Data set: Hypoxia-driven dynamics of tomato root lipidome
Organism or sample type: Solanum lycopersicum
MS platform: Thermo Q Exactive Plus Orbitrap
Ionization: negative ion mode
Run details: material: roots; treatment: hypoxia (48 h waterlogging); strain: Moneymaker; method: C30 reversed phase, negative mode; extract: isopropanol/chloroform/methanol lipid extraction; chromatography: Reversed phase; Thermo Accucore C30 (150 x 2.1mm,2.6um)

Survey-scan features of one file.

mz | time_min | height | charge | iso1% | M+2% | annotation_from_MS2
144.922 | 4.83 | 1.6e7 | - | - | - |
212.910 | 4.83 | 1.8e6 | - | - | - |
303.898 | 5.10 | 8.7e5 | 1 | 23 | - |
199.850 | 5.13 | 9.5e5 | - | - | - |
112.984 | 5.26 | 1.7e7 | - | - | - |
133.922 | 5.26 | 8.7e5 | - | - | - |
134.894 | 5.36 | 1.1e6 | - | - | - |
112.984 | 5.39 | 2.0e7 | - | - | - |
100.932 | 5.39 | 5.6e6 | - | - | - |
101.932 | 5.47 | 7.0e5 | - | - | - |
133.922 | 5.50 | 8.0e5 | - | - | - |
258.901 | 5.52 | 2.8e6 | - | - | - |
156.980 | 5.52 | 1.4e6 | 1 | 3 | 9 |
200.858 | 5.52 | 1.3e6 | - | - | - |
160.973 | 5.52 | 7.8e5 | 1 | 5 | - |
117.918 | 5.52 | 6.7e5 | - | - | - |
259.901 | 5.52 | 6.2e5 | 1 | 8 | - |
159.975 | 5.55 | 3.2e6 | - | - | - |
379.158 | 5.55 | 2.2e6 | 1 | 24 | 3 |
279.233 | 5.55 | 7.4e5 | 1 | 20 | - |
424.156 | 5.58 | 2.2e6 | 1 | 27 | - |
133.922 | 5.68 | 8.3e5 | - | - | - |
100.932 | 5.71 | 5.6e6 | - | - | - |
189.920 | 5.71 | 1.5e6 | - | - | - |
115.919 | 5.74 | 2.3e7 | - | - | - |
113.925 | 5.74 | 1.2e6 | - | - | - |
101.932 | 5.74 | 6.8e5 | - | - | - |
114.933 | 5.74 | 6.2e5 | - | - | - |
133.922 | 5.76 | 8.8e5 | - | - | - |
134.894 | 5.79 | 1.1e6 | - | - | - |
144.922 | 6.10 | 1.6e7 | - | - | - |
118.923 | 6.10 | 9.7e5 | - | - | - |
133.922 | 6.10 | 7.7e5 | - | - | - |
114.933 | 6.10 | 5.7e5 | - | - | - |
100.925 | 6.18 | 5.4e5 | - | - | - |
100.932 | 6.34 | 4.8e6 | - | - | - |
117.918 | 6.34 | 6.3e5 | - | - | - |
187.097 | 6.45 | 3.6e6 | 1 | 9 | - |
173.081 | 6.45 | 1.7e6 | 1 | 8 | - |
145.049 | 6.45 | 1.2e6 | 1 | 6 | - |
145.930 | 6.45 | 1.2e6 | - | - | - |
159.065 | 6.45 | 1.0e6 | - | - | - |
131.034 | 6.45 | 9.4e5 | - | - | - |
117.018 | 6.45 | 5.6e5 | - | - | - |
137.023 | 6.45 | 5.3e5 | - | - | - |
100.932 | 6.50 | 4.5e6 | - | - | - |
485.348 | 6.77 | 7.8e5 | 1 | 32 | 5 | C27H49O7-
100.932 | 6.79 | 4.6e6 | - | - | - |
158.974 | 6.82 | 3.2e7 | 1 | 3 | 3 |
355.158 | 6.82 | 3.8e6 | 1 | 17 | 3 |
159.975 | 6.82 | 3.7e6 | 1 | 9 | 1 |
400.156 | 6.82 | 2.8e6 | 1 | 26 | 5 |
156.980 | 6.82 | 1.6e6 | 1 | 5 | 15 |
134.893 | 6.82 | 1.2e6 | - | - | - |
339.233 | 6.82 | 6.0e5 | 1 | 29 | - |
514.133 | 6.82 | 5.5e5 | 1 | 40 | 14 |
112.984 | 6.85 | 2.3e7 | - | - | - |
133.922 | 6.85 | 7.5e5 | - | - | - |
117.918 | 7.01 | 6.4e5 | - | - | - |
133.922 | 7.03 | 7.4e5 | - | - | - |
426.172 | 7.09 | 1.5e6 | 1 | 29 | - |
381.174 | 7.11 | 9.2e5 | 1 | 19 | - |
117.918 | 7.19 | 5.3e5 | - | - | - |
499.364 | 7.27 | 3.0e6 | 1 | 30 | 6 | C28H51O7-
118.923 | 7.31 | 8.6e5 | - | - | - |
134.894 | 7.47 | 9.2e5 | - | - | - |
112.984 | 7.50 | 2.2e7 | 1 | 3 | - |
100.932 | 7.50 | 5.0e6 | - | - | - |
113.925 | 7.50 | 1.0e6 | - | - | - |
414.172 | 7.50 | 6.7e5 | 1 | 27 | - |
117.918 | 7.50 | 5.5e5 | - | - | - |
116.927 | 7.66 | 1.1e7 | - | - | - |
133.922 | 7.66 | 8.3e5 | - | - | - |
117.918 | 7.66 | 6.9e5 | - | - | - |
144.922 | 7.82 | 1.4e7 | - | - | - |
113.925 | 7.82 | 9.6e5 | - | - | - |
118.923 | 7.95 | 9.0e5 | - | - | - |
100.932 | 8.14 | 4.7e6 | - | - | - |
114.933 | 8.16 | 5.7e5 | - | - | - |
113.925 | 8.24 | 1.0e6 | - | - | - |
117.918 | 8.24 | 6.0e5 | - | - | - |
100.932 | 8.27 | 4.6e6 | - | - | - |
655.443 | 8.27 | 1.3e6 | 1 | 39 | 9 |
117.935 | 8.27 | 1.2e6 | - | - | - |
133.922 | 8.27 | 7.8e5 | - | - | - |
792.482 | 8.35 | 1.2e6 | 1 | 51 | 14 | PC 34:7, C42H70NO8P [M+HCOO]-
641.463 | 8.59 | 8.1e5 | 1 | 38 | 9 |
114.933 | 8.59 | 5.5e5 | - | - | - |
669.458 | 8.67 | 3.2e6 | 1 | 42 | 11 |
704.430 | 8.67 | 7.3e5 | 1 | 45 | 11 | PE 34:7, C39H64NO8P [M-H]-
118.925 | 8.75 | 7.2e5 | - | - | - |
113.925 | 8.83 | 9.6e5 | - | - | - |
100.932 | 8.86 | 4.6e6 | - | - | - |
101.932 | 8.86 | 6.0e5 | - | - | - |
117.918 | 8.86 | 5.8e5 | - | - | - |
114.933 | 8.86 | 5.7e5 | - | - | - |
100.932 | 8.96 | 4.5e6 | - | - | - |
428.187 | 8.96 | 1.1e6 | 1 | 32 | - |
383.189 | 8.96 | 9.2e5 | 1 | 21 | - |
527.395 | 9.07 | 5.6e5 | - | - | - | C30H55O7-
624.425 | 9.18 | 5.4e5 | 1 | 34 | 7 |
794.498 | 9.37 | 3.1e6 | 1 | 48 | 13 | PC 34:6, C42H72NO8P [M+HCOO]-
536.372 | 9.42 | 3.1e6 | 1 | 30 | 5 |
736.492 | 9.45 | 1.2e6 | 1 | 46 | 14 | C41H72NO8P [M-H]-
409.311 | 9.50 | 5.4e6 | 1 | 32 | 5 |
100.932 | 9.61 | 3.8e6 | - | - | - |
706.446 | 9.69 | 2.1e6 | 1 | 41 | 11 | PE 34:6, C39H66NO8P [M-H]-
796.514 | 9.91 | 7.0e5 | 1 | 48 | 11 | PC 34:5, C42H74NO8P [M+HCOO]-
791.495 | 9.96 | 1.0e6 | 1 | 45 | 13 |
142.928 | 9.96 | 5.7e5 | - | - | - |
101.932 | 9.96 | 5.3e5 | - | - | - |
100.932 | 9.99 | 4.1e6 | - | - | - |
133.922 | 9.99 | 6.5e5 | - | - | - |
822.529 | 10.23 | 7.1e6 | 1 | 48 | 13 | PC 36:6, C44H76NO8P [M+HCOO]-
855.503 | 10.29 | 1.4e6 | 1 | 48 | 15 | PI 36:5, C45H77O13P [M-H]-
981.579 | 10.32 | 3.8e6 | 1 | 56 | 19 |
738.508 | 10.40 | 2.6e6 | 1 | 48 | 13 |
550.388 | 10.42 | 1.1e6 | 1 | 29 | 5 |
134.893 | 10.42 | 6.3e5 | - | - | - |
621.437 | 10.45 | 5.3e5 | 1 | 41 | 11 |
770.498 | 10.53 | 6.0e5 | 1 | 48 | - |
574.451 | 10.56 | 5.6e5 | 1 | 36 | - |
734.477 | 10.61 | 5.5e6 | 1 | 45 | 12 | C41H70NO8P [M-H]-
355.322 | 10.61 | 2.6e6 | 1 | 25 | 3 |
212.910 | 10.75 | 1.3e6 | - | - | - |
258.901 | 10.75 | 9.9e5 | - | - | - |
133.922 | 10.75 | 6.4e5 | - | - | - |
767.487 | 10.75 | 5.8e5 | 1 | 51 | 15 |
764.487 | 10.80 | 7.8e5 | 1 | 48 | 13 |
618.477 | 10.85 | 5.8e5 | 1 | 40 | - |
682.445 | 10.91 | 5.9e5 | 1 | 42 | - | PE 32:4, C37H66NO8P [M-H]-
798.529 | 10.99 | 1.4e6 | 1 | 46 | 13 |
112.984 | 11.07 | 2.4e7 | 1 | 2 | - |
113.925 | 11.07 | 7.7e5 | - | - | - |
920.595 | 11.15 | 6.2e5 | 1 | 53 | 18 |
652.456 | 11.18 | 6.0e5 | 1 | 36 | 8 | LPC 24:0, C32H66NO7P [M+HCOO]-
786.529 | 11.34 | 1.2e6 | 1 | 47 | - |
824.545 | 11.35 | 2.1e7 | 1 | 51 | 14 | PC 36:5, C44H78NO8P [M+HCOO]-
831.503 | 11.42 | 5.2e6 | 1 | 46 | 14 | PI 34:3, C43H77O13P [M-H]-
857.518 | 11.42 | 1.4e6 | 1 | 49 | 15 |
819.527 | 11.44 | 4.4e6 | 1 | 51 | 15 |
983.595 | 11.47 | 1.2e6 | 1 | 57 | 16 |
115.919 | 11.49 | 8.4e6 | - | - | - |
564.403 | 11.55 | 2.1e6 | 1 | 33 | 7 |
693.450 | 11.55 | 2.0e6 | 1 | 39 | 11 | PA 36:5, C39H67O8P [M-H]-
112.984 | 11.57 | 2.4e7 | - | - | - |
808.513 | 11.57 | 1.3e6 | 1 | 45 | 12 |
115.919 | 11.60 | 1.0e7 | 1 | 0 | 3 |
159.975 | 11.60 | 1.4e6 | - | - | - |
145.922 | 11.60 | 7.7e5 | - | - | - |
212.910 | 11.60 | 5.8e5 | - | - | - |
786.529 | 11.63 | 1.0e6 | 1 | 47 | 13 |
369.337 | 11.73 | 6.7e5 | 1 | 26 | 3 |
698.477 | 11.80 | 8.0e5 | 1 | 44 | 13 | PE 33:3, C38H70NO8P [M-H]-
736.492 | 11.82 | 2.1e7 | 1 | 45 | 11 | PE 36:5, C41H72NO8P [M-H]-
774.529 | 11.90 | 6.6e5 | - | - | - | PC 32:2, C40H76NO8P [M+HCOO]-
743.487 | 11.93 | 3.1e6 | 1 | 46 | 11 | PG 34:3, C40H73O10P [M-H]-
339.233 | 11.93 | 1.1e6 | 1 | 25 | 3 |
769.503 | 11.93 | 5.6e5 | 1 | 43 | 9 |
766.503 | 11.95 | 1.1e6 | 1 | 50 | 13 |
159.978 | 11.98 | 5.6e5 | - | - | - |
145.922 | 12.03 | 7.5e5 | - | - | - |
826.530 | 12.08 | 1.5e6 | 1 | 46 | 14 |
758.542 | 12.11 | 2.5e7 | 1 | 45 | 12 | C41H76NO11-
872.520 | 12.11 | 3.4e6 | 1 | 57 | 23 |
845.518 | 12.11 | 1.7e6 | 1 | 49 | 13 | PI 35:3, C44H79O13P [M-H]-
712.535 | 12.11 | 1.4e6 | 1 | 46 | 13 |
158.974 | 12.16 | 1.8e7 | - | - | - |
159.975 | 12.16 | 2.0e6 | 1 | 10 | 2 |
156.980 | 12.16 | 9.2e5 | - | - | - |
160.973 | 12.16 | 5.7e5 | 1 | 5 | - |
115.919 | 12.18 | 1.4e7 | 1 | 0 | 1 |
132.922 | 12.18 | 4.8e6 | - | - | - |
100.932 | 12.18 | 3.9e6 | - | - | - |
116.920 | 12.18 | 1.6e6 | 1 | 8 | - |
113.925 | 12.18 | 7.0e5 | - | - | - |
133.922 | 12.18 | 6.0e5 | - | - | - |
116.927 | 12.32 | 8.4e6 | - | - | - |
258.901 | 12.32 | 7.3e5 | - | - | - |
112.984 | 12.35 | 2.6e7 | 1 | 2 | - |
144.922 | 12.35 | 9.1e6 | 1 | 1 | - |
100.932 | 12.35 | 3.4e6 | - | - | - |
145.922 | 12.35 | 1.1e6 | - | - | - |
117.935 | 12.35 | 1.0e6 | - | - | - |
212.910 | 12.35 | 1.0e6 | - | - | - |
117.927 | 12.35 | 9.6e5 | - | - | - |
189.920 | 12.35 | 6.1e5 | - | - | - |
698.477 | 12.35 | 5.8e5 | 1 | 44 | - | PE 33:3, C38H70NO8P [M-H]-
686.477 | 12.37 | 1.2e6 | 1 | 38 | 10 |
575.435 | 12.40 | 1.2e6 | 1 | 35 | - |
817.514 | 12.43 | 6.1e5 | 1 | 42 | 16 |
788.545 | 12.48 | 1.9e6 | 1 | 49 | - | PC 33:2, C41H78NO8P [M+HCOO]-
826.560 | 12.59 | 2.4e7 | 1 | 49 | 14 |
801.548 | 12.62 | 3.5e6 | - | - | - |
757.502 | 12.62 | 1.0e6 | - | - | - | PG 35:3, C41H75O10P [M-H]-
833.518 | 12.65 | 8.4e6 | 1 | 48 | 14 | PI 34:2, C43H79O13P [M-H]-
800.545 | 12.65 | 7.2e6 | - | - | - | PC 34:3, C42H78NO8P [M+HCOO]-
802.551 | 12.65 | 9.6e5 | - | - | - |
821.542 | 12.70 | 2.0e6 | 1 | 55 | 15 |
742.548 | 12.70 | 1.2e6 | 1 | 42 | 11 | C41H76NO10-
985.610 | 12.73 | 1.1e6 | 1 | 61 | 22 |
959.595 | 12.76 | 9.7e5 | 1 | 57 | 19 |
695.466 | 12.78 | 1.8e6 | 1 | 45 | 12 | PA 36:4, C39H69O8P [M-H]-
810.529 | 12.78 | 1.8e6 | 1 | 47 | 13 |
669.450 | 12.81 | 6.3e5 | 1 | 41 | 11 | PA 34:3, C37H67O8P [M-H]-
784.513 | 12.81 | 5.4e5 | 1 | 49 | 11 |
772.558 | 12.86 | 5.0e6 | 1 | 46 | 12 | C42H78NO11-
886.535 | 12.86 | 7.7e5 | 1 | 53 | 19 |
758.498 | 12.86 | 5.9e5 | 1 | 41 | 11 | PS 34:2, C40H74NO10P [M-H]-
788.545 | 12.91 | 1.6e6 | 1 | 46 | 13 | PC 33:2, C41H78NO8P [M+HCOO]-
112.984 | 12.93 | 1.7e7 | - | - | - |
383.353 | 12.93 | 4.7e6 | 1 | 26 | 4 |
116.919 | 12.93 | 7.9e5 | - | - | - |
134.893 | 13.01 | 6.8e5 | - | - | - |
700.492 | 13.14 | 1.5e6 | 1 | 44 | 11 | PE 33:2, C38H72NO8P [M-H]-
738.508 | 13.17 | 3.0e7 | 1 | 46 | 12 | PE 36:4, C41H74NO8P [M-H]-
745.502 | 13.17 | 7.5e6 | 1 | 44 | 12 | PG 34:2, C40H75O10P [M-H]-
712.492 | 13.20 | 9.7e6 | 1 | 45 | 10 | PE 34:3, C39H72NO8P [M-H]-
742.502 | 13.22 | 1.0e6 | 1 | 41 | 12 |
782.638 | 13.25 | 1.1e6 | 1 | 54 | 13 |
753.542 | 13.27 | 5.7e5 | 1 | 42 | 12 |
840.576 | 13.32 | 2.0e6 | 1 | 48 | 15 |
847.534 | 13.38 | 5.0e6 | 1 | 48 | 14 | PI 35:2, C44H81O13P [M-H]-
814.560 | 13.40 | 5.6e6 | 1 | 48 | 13 | PC 35:3, C43H80NO8P [M+HCOO]-
700.492 | 13.47 | 2.0e6 | 1 | 45 | 11 | PE 33:2, C38H72NO8P [M-H]-
973.610 | 13.50 | 7.7e5 | 1 | 57 | 18 |
112.984 | 13.58 | 2.3e7 | - | - | - |
740.546 | 13.60 | 3.9e6 | 1 | 42 | 10 |
158.974 | 13.69 | 1.3e7 | 1 | 3 | 3 |
115.919 | 13.69 | 1.1e7 | 1 | 0 | 7 |
116.927 | 13.69 | 6.9e6 | - | - | - |
132.922 | 13.69 | 3.8e6 | - | - | - |
100.932 | 13.69 | 2.7e6 | - | - | - |
159.975 | 13.69 | 1.4e6 | 1 | 10 | - |
116.920 | 13.69 | 1.2e6 | 1 | 8 | 29 |
117.935 | 13.69 | 8.3e5 | - | - | - |
212.910 | 13.69 | 7.5e5 | - | - | - |
156.980 | 13.69 | 6.5e5 | 1 | 5 | - |
113.925 | 13.69 | 5.4e5 | - | - | - |
112.984 | 13.71 | 2.7e7 | 1 | 2 | 1 |
144.922 | 13.71 | 6.8e6 | 1 | 1 | 4 |
145.922 | 13.71 | 7.4e5 | 1 | 10 | 21 |
752.524 | 13.79 | 1.1e6 | 1 | 48 | 12 | PE 37:4, C42H76NO8P [M-H]-
727.512 | 13.85 | 8.7e5 | 1 | 26 | - |
759.518 | 13.93 | 2.0e6 | 1 | 43 | - | PG 35:2, C41H77O10P [M-H]-
726.508 | 13.93 | 1.9e6 | - | - | - |
116.927 | 13.98 | 1.1e6 | - | - | - |
802.560 | 13.99 | 2.5e7 | 1 | 46 | 13 |
115.919 | 14.08 | 3.5e6 | - | - | - |
961.610 | 14.08 | 2.6e6 | 1 | 57 | 18 |
823.558 | 14.08 | 2.2e6 | 1 | 53 | 14 |
688.492 | 14.08 | 9.3e5 | 1 | 35 | 8 |
786.529 | 14.11 | 1.9e6 | 1 | 44 | 12 |
790.561 | 14.18 | 6.2e5 | 1 | 50 | 12 |
828.576 | 14.21 | 8.8e6 | 1 | 48 | 14 |
575.538 | 14.22 | 1.7e7 | 1 | 37 | 7 |
574.532 | 14.24 | 1.1e6 | - | - | - |
835.534 | 14.24 | 6.2e5 | 1 | 44 | 15 | PI 34:1, C43H81O13P [M-H]-
643.526 | 14.26 | 2.7e6 | 1 | 38 | 8 |
689.516 | 14.27 | 8.3e5 | 1 | 46 | 15 |
112.984 | 14.33 | 2.2e7 | 1 | 2 | - |
671.466 | 14.33 | 1.6e6 | 1 | 38 | - | PA 34:2, C37H69O8P [M-H]-
159.975 | 14.33 | 9.2e5 | - | - | - |
115.919 | 14.35 | 7.2e6 | - | - | - |
116.927 | 14.35 | 4.1e6 | - | - | - |
144.922 | 14.35 | 3.8e6 | 1 | 1 | 1 |
100.932 | 14.35 | 1.6e6 | - | - | - |
116.919 | 14.35 | 7.9e5 | 1 | 8 | 21 |
797.604 | 14.41 | 1.6e6 | 1 | 45 | 13 |
721.502 | 14.52 | 1.2e6 | 1 | 41 | 11 | PG 32:0, C38H75O10P [M-H]-
714.508 | 14.58 | 3.8e7 | 1 | 43 | 11 | PE 34:2, C39H74NO8P [M-H]-
747.518 | 14.65 | 6.5e5 | 1 | 46 | 14 | PG 34:1, C40H77O10P [M-H]-
740.524 | 14.72 | 3.4e6 | 1 | 45 | 11 | PE 36:3, C41H76NO8P [M-H]-
816.576 | 14.75 | 1.0e7 | 1 | 48 | 14 | PC 35:2, C43H82NO8P [M+HCOO]-
861.550 | 14.83 | 5.4e5 | 1 | 51 | 16 | PI 36:2, C45H83O13P [M-H]-
115.919 | 14.85 | 3.4e6 | - | - | - |
828.576 | 14.86 | 1.5e6 | 1 | 52 | 15 |
975.626 | 14.88 | 9.5e5 | 1 | 57 | 21 |
842.592 | 14.97 | 2.2e6 | 1 | 53 | 15 |
709.552 | 15.01 | 2.9e6 | 1 | 43 | 11 |
766.539 | 15.12 | 6.8e5 | 1 | 54 | 13 |
115.919 | 15.17 | 1.0e7 | 1 | 0 | - |
100.932 | 15.17 | 2.5e6 | - | - | - |
116.920 | 15.17 | 1.2e6 | - | - | - |
212.910 | 15.17 | 7.5e5 | - | - | - |
113.925 | 15.17 | 5.7e5 | - | - | - |
158.974 | 15.20 | 1.2e7 | 1 | 3 | 3 |
159.975 | 15.20 | 1.3e6 | 1 | 9 | - |
145.922 | 15.20 | 6.9e5 | 1 | 11 | 4 |
156.980 | 15.20 | 6.1e5 | 1 | 4 | 12 |
735.518 | 15.22 | 1.3e6 | 1 | 43 | 9 | PG 33:0, C39H77O10P [M-H]-
728.524 | 15.32 | 1.5e7 | 1 | 45 | 11 | PE 35:2, C40H76NO8P [M-H]-
740.524 | 15.44 | 1.9e6 | 1 | 44 | 12 | PE 36:3, C41H76NO8P [M-H]-
754.539 | 15.52 | 8.6e5 | 1 | 50 | 12 | C42H78NO8P [M-H]-
799.558 | 15.52 | 5.6e5 | 1 | 46 | 15 |
411.384 | 15.55 | 8.9e5 | 1 | 25 | 4 |
804.576 | 15.63 | 6.6e6 | 1 | 49 | 14 |
963.626 | 15.72 | 5.4e5 | 1 | 58 | 17 |
830.592 | 15.86 | 4.9e6 | 1 | 50 | 15 | PC 36:2, C44H84NO8P [M+HCOO]-
158.974 | 16.02 | 1.3e7 | - | - | - |
159.975 | 16.02 | 1.5e6 | 1 | 9 | - |
117.935 | 16.02 | 9.4e5 | - | - | - |
113.988 | 16.02 | 6.1e5 | - | - | - |
115.919 | 16.04 | 1.2e7 | 1 | 0 | 7 |
144.922 | 16.04 | 8.0e6 | 1 | 1 | 1 |
116.927 | 16.04 | 7.5e6 | - | - | - |
132.922 | 16.04 | 4.2e6 | - | - | - |
100.932 | 16.04 | 3.1e6 | - | - | - |
116.920 | 16.04 | 1.4e6 | 1 | 8 | 16 |
212.910 | 16.04 | 1.3e6 | - | - | - |
145.922 | 16.07 | 9.3e5 | 1 | 12 | - |
258.901 | 16.07 | 6.2e5 | - | - | - |
113.925 | 16.07 | 5.7e5 | - | - | - |
792.576 | 16.15 | 5.6e5 | 1 | 49 | 13 | PC 33:0, C41H82NO8P [M+HCOO]-
716.524 | 16.20 | 2.9e6 | 1 | 45 | 11 | PE 34:1, C39H76NO8P [M-H]-
830.592 | 16.28 | 5.9e6 | 1 | 51 | 15 | PC 36:2, C44H84NO8P [M+HCOO]-
584.526 | 16.32 | 1.2e6 | 1 | 41 | 9 |
652.513 | 16.33 | 5.5e5 | 1 | 44 | 9 |
818.592 | 16.42 | 3.5e6 | 1 | 50 | 14 |
742.540 | 16.45 | 1.1e6 | 1 | 47 | 13 |
258.901 | 16.61 | 7.4e5 | - | - | - |
844.607 | 16.64 | 6.0e5 | 1 | 54 | 14 | PC 37:2, C45H86NO8P [M+HCOO]-
115.919 | 16.66 | 1.1e7 | 1 | 0 | 3 |
113.988 | 16.72 | 6.8e5 | - | - | - |
742.539 | 16.88 | 6.7e6 | 1 | 46 | 12 |
100.932 | 17.01 | 3.2e6 | - | - | - |
730.539 | 17.01 | 1.7e6 | 1 | 45 | 12 | PE 35:1, C40H78NO8P [M-H]-
844.607 | 17.09 | 6.2e5 | 1 | 41 | 13 | PC 37:2, C45H86NO8P [M+HCOO]-
598.542 | 17.17 | 5.6e5 | 1 | 36 | 7 |
832.608 | 17.20 | 6.4e5 | 1 | 48 | 14 | PC 36:1, C44H86NO8P [M+HCOO]-
113.925 | 17.33 | 7.1e5 | - | - | - |
814.560 | 17.36 | 9.2e5 | 1 | 51 | 15 | C44H82NO10P [M-H]-
100.932 | 17.60 | 3.7e6 | - | - | - |
212.910 | 17.63 | 1.9e6 | - | - | - |
258.901 | 17.63 | 1.1e6 | - | - | - |
134.893 | 17.63 | 6.1e5 | - | - | - |
200.858 | 17.63 | 5.5e5 | - | - | - |
471.384 | 17.68 | 8.7e5 | 1 | 34 | 5 |
756.555 | 17.68 | 5.5e5 | 1 | 49 | 14 | PE 37:2, C42H80NO8P [M-H]-
768.555 | 17.79 | 1.4e6 | 1 | 49 | 14 | PE 38:3, C43H80NO8P [M-H]-
115.919 | 17.81 | 1.5e7 | 1 | 1 | - |
100.932 | 17.81 | 3.9e6 | - | - | - |
189.920 | 17.81 | 5.6e5 | - | - | - |
832.608 | 17.95 | 2.1e6 | 1 | 54 | 15 |
200.858 | 18.14 | 6.0e5 | - | - | - |
258.901 | 18.16 | 1.1e6 | - | - | - |
937.534 | 18.19 | 1.6e6 | 1 | 72 | 39 |
134.893 | 18.19 | 1.2e6 | - | - | - |
158.974 | 18.24 | 1.7e7 | - | - | - |
156.980 | 18.24 | 8.7e5 | - | - | - |
159.975 | 18.27 | 2.0e6 | - | - | - |
860.647 | 18.27 | 1.2e6 | 1 | 45 | 15 | C47H90NO12-
932.675 | 18.32 | 6.1e5 | 1 | 55 | 15 |
100.932 | 18.40 | 4.0e6 | - | - | - |
117.935 | 18.43 | 1.4e6 | - | - | - |
115.919 | 18.46 | 1.5e7 | 1 | 0 | 8 |
116.927 | 18.46 | 9.9e6 | - | - | - |
132.922 | 18.46 | 5.2e6 | - | - | - |
145.922 | 18.46 | 1.2e6 | - | - | - |
133.922 | 18.46 | 6.1e5 | - | - | - |
144.922 | 18.48 | 1.0e7 | - | - | - |
116.920 | 18.48 | 1.7e6 | 1 | 9 | - |
112.984 | 18.54 | 3.0e7 | - | - | - |
744.555 | 18.56 | 7.2e5 | 1 | 43 | 11 |
858.623 | 18.62 | 1.3e6 | 1 | 55 | 16 | PC 38:2, C46H88NO8P [M+HCOO]-
100.932 | 18.78 | 3.1e6 | - | - | - |
100.932 | 18.86 | 3.8e6 | - | - | - |
113.925 | 18.89 | 8.1e5 | - | - | - |
874.663 | 18.89 | 5.7e5 | 1 | 53 | 18 |
258.901 | 18.97 | 1.1e6 | - | - | - |
200.858 | 18.97 | 5.9e5 | - | - | - |
134.893 | 18.99 | 9.3e5 | - | - | - |
100.932 | 19.10 | 3.3e6 | - | - | - |
159.975 | 19.10 | 2.0e6 | 1 | 10 | - |
842.636 | 19.10 | 8.9e5 | 1 | 57 | 17 | C47H88NO11-
770.570 | 19.24 | 4.3e6 | 1 | 47 | 13 |
100.932 | 19.37 | 3.7e6 | - | - | - |
118.923 | 19.37 | 6.2e5 | - | - | - |
766.581 | 19.56 | 8.5e5 | 1 | 53 | 12 |
698.594 | 19.58 | 8.2e5 | 1 | 43 | 12 | C41H80NO7-
812.572 | 19.58 | 5.7e5 | 1 | 57 | 21 |
842.592 | 19.69 | 1.5e6 | 1 | 51 | 17 | C46H86NO10P [M-H]-
112.984 | 19.72 | 3.1e7 | - | - | - |
784.586 | 20.04 | 5.7e5 | 1 | 42 | 14 |
796.586 | 20.15 | 2.2e6 | 1 | 49 | 15 | PE 40:3, C45H84NO8P [M-H]-
100.932 | 20.28 | 3.6e6 | - | - | - |
145.922 | 20.28 | 1.0e6 | - | - | - |
133.922 | 20.28 | 6.0e5 | - | - | - |
784.586 | 20.39 | 1.6e6 | 1 | 48 | 13 | PE 39:2, C44H84NO8P [M-H]-
682.599 | 20.49 | 2.1e6 | 1 | 45 | 10 |
750.586 | 20.49 | 1.1e6 | 1 | 53 | 12 |
796.576 | 20.49 | 7.5e5 | 1 | 49 | 18 |
888.678 | 20.52 | 1.6e6 | - | - | - | C49H94NO12-
100.932 | 20.55 | 3.8e6 | - | - | - |
159.975 | 20.60 | 1.8e6 | - | - | - |
889.682 | 20.60 | 8.9e5 | 1 | 29 | 7 |
159.978 | 20.60 | 5.5e5 | - | - | - |
737.593 | 20.63 | 1.1e6 | 1 | 43 | 14 |
783.599 | 20.63 | 6.9e5 | 1 | 51 | 13 |
856.607 | 20.82 | 7.3e5 | 1 | 51 | 15 | C47H88NO10P [M-H]-
